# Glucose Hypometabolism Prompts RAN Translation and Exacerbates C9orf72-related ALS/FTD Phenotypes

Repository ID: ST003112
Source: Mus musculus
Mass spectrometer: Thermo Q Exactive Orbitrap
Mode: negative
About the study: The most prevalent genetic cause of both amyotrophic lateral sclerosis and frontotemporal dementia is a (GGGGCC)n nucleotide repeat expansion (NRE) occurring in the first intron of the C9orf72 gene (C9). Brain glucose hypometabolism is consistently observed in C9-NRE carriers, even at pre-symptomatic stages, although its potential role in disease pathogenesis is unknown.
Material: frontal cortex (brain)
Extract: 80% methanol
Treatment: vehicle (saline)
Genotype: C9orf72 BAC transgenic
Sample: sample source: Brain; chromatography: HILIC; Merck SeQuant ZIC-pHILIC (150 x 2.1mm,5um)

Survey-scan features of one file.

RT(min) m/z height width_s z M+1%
14.13 403.009 3.3e4 13 - -
14.13 89.007 1.6e4 35 - -
14.15 461.027 2.3e5 15 1 15
14.15 125.024 7.6e4 322 - -
14.15 332.030 7.2e4 14 - -
14.15 665.068 6.7e4 13 - -
14.15 443.098 4.7e4 14 - -
14.15 629.156 4.0e4 9 - -
14.15 495.110 3.8e4 17 - -
14.15 347.047 3.6e4 11 - -
14.15 226.036 2.6e4 14 - -
14.15 258.975 2.3e4 104 - -
14.15 385.065 2.2e4 9 - -
14.15 407.068 2.1e4 10 - -
14.15 341.039 1.8e4 9 - -
14.15 467.006 1.7e4 11 - -
14.15 304.187 1.7e4 11 - -
14.15 211.097 1.7e4 22 - -
14.17 443.016 2.2e5 17 1 19
14.17 423.042 5.6e4 11 - -
14.17 165.040 3.1e4 40 - -
14.17 479.037 2.8e4 14 - -
14.17 158.127 2.3e4 119 - -
14.17 415.075 2.1e4 13 - -
14.17 286.070 2.1e4 10 - -
14.17 181.062 1.9e4 221 - -
14.17 441.082 1.6e4 11 - -
14.19 302.943 3.9e4 13 - -
14.19 400.066 3.1e4 14 - -
14.19 534.044 2.2e4 10 - -
14.19 120.994 2.1e4 18 - -
14.19 520.993 2.1e4 11 - -
14.19 198.004 2.0e4 19 - -
14.19 123.045 1.9e4 104 - -
14.19 494.945 1.8e4 6 - -
14.21 175.998 1.5e5 13 - -
14.21 374.986 1.2e5 13 - -
14.21 657.095 6.8e4 9 - -
14.21 329.028 3.0e4 12 - -
14.21 472.963 2.9e4 12 - -
14.23 450.981 3.4e4 10 - -
14.23 430.981 2.5e4 10 - -
14.23 203.023 2.3e4 253 - -
14.23 243.062 2.1e4 18 - -
14.23 502.983 1.8e4 14 - -
14.23 223.082 1.5e4 55 - -
14.26 127.004 6.2e4 58 - -
14.26 125.900 4.0e4 15 - -
14.26 119.030 2.9e4 17 - -
14.26 223.025 1.9e4 13 - -
14.28 294.029 2.5e4 17 - -
14.28 318.094 1.6e4 23 - -
14.30 159.114 9.3e4 19 - -
14.30 593.158 5.8e4 9 - -
14.30 214.996 2.0e4 21 - -
14.30 157.025 1.7e4 12 - -
14.30 314.880 1.6e4 14 - -
14.32 312.891 9.3e4 14 1 17
14.32 348.912 5.4e4 14 - -
14.32 167.046 2.8e4 322 - -
14.32 408.879 2.6e4 10 - -
14.32 270.935 1.8e4 6 - -
14.32 275.935 1.8e4 59 - -
14.32 235.953 1.8e4 40 - -
14.34 330.901 1.3e5 13 - -
14.34 387.045 3.0e4 9 - -
14.34 331.901 2.1e4 12 - -
14.34 426.890 2.0e4 8 - -
14.34 414.876 1.6e4 7 - -
14.36 229.046 2.3e5 9 - -
14.36 234.914 1.2e5 16 - -
14.36 206.030 2.3e4 14 - -
14.36 139.040 2.3e4 125 - -
14.36 210.931 1.6e4 13 - -
14.39 115.040 2.0e5 118 - -
14.39 340.931 5.8e4 9 - -
14.39 253.924 2.9e4 13 - -
14.39 254.991 2.8e4 12 - -
14.39 350.860 2.5e4 44 - -
14.39 390.868 2.0e4 7 - -
14.39 167.997 1.7e4 9 - -
14.39 235.913 1.6e4 7 - -
14.39 305.023 1.5e4 11 - -
14.41 262.953 1.7e5 12 - -
14.41 306.005 1.1e5 12 - -
14.41 471.065 8.8e4 12 - -
14.41 351.057 2.4e4 11 - -
14.41 263.952 1.7e4 11 - -
14.43 122.025 1.8e5 34 - -
14.43 209.976 4.9e4 16 - -
14.43 132.995 3.3e4 16 - -
14.43 125.900 3.0e4 5 - -
14.43 119.030 2.9e4 26 - -
14.43 273.883 2.3e4 92 - -
14.43 457.050 2.1e4 7 - -
14.43 186.965 1.8e4 16 - -
14.43 290.946 1.6e4 11 - -
14.43 212.075 1.6e4 20 - -
14.45 288.950 2.5e5 15 - -
14.45 210.972 1.7e5 16 - -
14.45 366.927 1.0e5 16 1 18
14.45 322.929 6.5e4 11 - -
14.45 287.953 6.5e4 16 - -
14.45 463.999 3.7e4 15 - -
14.45 444.904 3.2e4 12 - -
14.45 289.949 2.9e4 16 - -
14.45 226.942 2.1e4 11 - -
14.45 345.024 2.0e4 7 - -
14.45 535.084 2.0e4 17 - -
14.47 244.952 1.3e5 11 - -
14.47 387.035 1.2e5 11 - -
14.47 138.987 2.6e4 108 - -
14.47 626.052 2.3e4 15 - -
14.47 92.975 1.8e4 40 - -
14.47 269.942 1.5e4 17 - -
14.50 604.070 2.1e5 16 1 20
14.50 270.939 2.8e4 16 - -
14.52 264.942 1.8e5 9 - -
14.52 332.889 3.4e4 16 - -
14.52 176.926 3.0e4 7 - -
14.52 96.963 2.5e4 11 - -
14.52 96.935 2.2e4 12 - -
14.54 98.964 6.2e4 13 - -
14.54 175.937 4.7e4 11 - -
14.54 125.900 3.3e4 7 - -
14.54 204.999 2.1e4 87 - -
14.54 202.026 1.9e4 78 - -
14.54 374.899 1.7e4 11 - -
14.54 119.041 1.6e4 31 - -
14.56 272.922 2.5e5 15 - -
14.56 271.925 2.4e5 16 1 21
14.56 194.937 2.1e5 12 - -
14.56 216.909 1.4e5 9 - -
14.56 253.914 1.1e5 12 - -
14.56 196.923 1.1e5 7 - -
14.56 275.017 9.2e4 23 - -
14.56 254.911 9.1e4 13 - -
14.56 158.009 7.8e4 20 - -
14.56 288.987 6.5e4 12 - -
14.56 178.963 4.9e4 13 - -
14.56 218.944 4.9e4 12 - -
14.56 272.914 4.2e4 12 - -
14.56 254.904 4.2e4 9 - -
14.56 386.986 2.5e4 33 - -
14.56 196.932 2.5e4 7 - -
14.56 118.942 1.9e4 12 - -
14.58 330.892 2.2e5 13 1 15
14.58 187.025 7.7e4 13 - -
14.58 404.043 5.9e4 16 - -
14.58 97.959 4.9e4 13 - -
14.58 176.933 4.5e4 11 - -
14.58 200.945 4.3e4 16 - -
14.58 286.971 3.4e4 11 - -
14.58 357.998 3.4e4 17 - -
14.58 408.869 3.3e4 12 - -
14.58 167.504 3.3e4 11 - -
14.58 452.876 2.4e4 13 - -
14.58 238.901 2.2e4 12 - -
14.58 163.004 1.9e4 43 - -
14.58 282.948 1.6e4 11 - -
14.61 426.879 1.1e5 15 1 23
14.61 216.919 4.4e4 15 - -
14.61 125.900 3.6e4 13 - -
14.61 312.881 2.2e4 9 - -
14.63 344.029 2.5e4 8 - -
14.63 96.964 2.4e4 5 - -
14.65 272.883 9.7e4 93 - -
14.67 194.906 1.9e5 96 - -
14.67 229.954 4.6e4 23 - -
14.67 231.949 1.8e4 40 - -
14.70 246.062 8.5e4 11 - -
14.70 202.943 4.9e4 23 - -
14.70 119.030 3.3e4 52 - -
14.70 298.024 2.6e4 16 - -
14.70 335.902 2.2e4 54 - -
14.70 274.057 1.9e4 11 - -
14.70 172.098 1.8e4 205 - -
14.72 228.051 2.0e4 11 - -
14.74 293.045 2.3e5 12 1 10
14.74 203.056 3.1e4 32 - -
14.74 138.964 2.3e4 12 - -
14.74 204.938 2.2e4 45 - -
14.74 215.056 1.8e4 38 - -
14.74 687.106 1.5e4 16 - -
14.76 122.025 1.6e5 16 - -
14.76 119.039 3.4e4 66 - -
14.76 197.009 1.9e4 48 - -
14.76 148.040 1.7e4 93 - -
14.76 95.980 1.6e4 11 - -
14.76 206.030 1.5e4 20 - -
14.79 170.082 2.4e4 113 - -
14.81 234.914 1.7e5 21 - -
14.81 330.901 1.5e5 21 - -
14.81 336.898 8.2e4 84 1 24
14.81 348.912 6.2e4 21 - -
14.81 253.924 3.8e4 21 - -
14.81 408.879 3.1e4 19 - -
14.81 254.921 2.8e4 27 - -
14.81 313.890 2.0e4 21 - -
14.81 468.890 1.5e4 9 - -
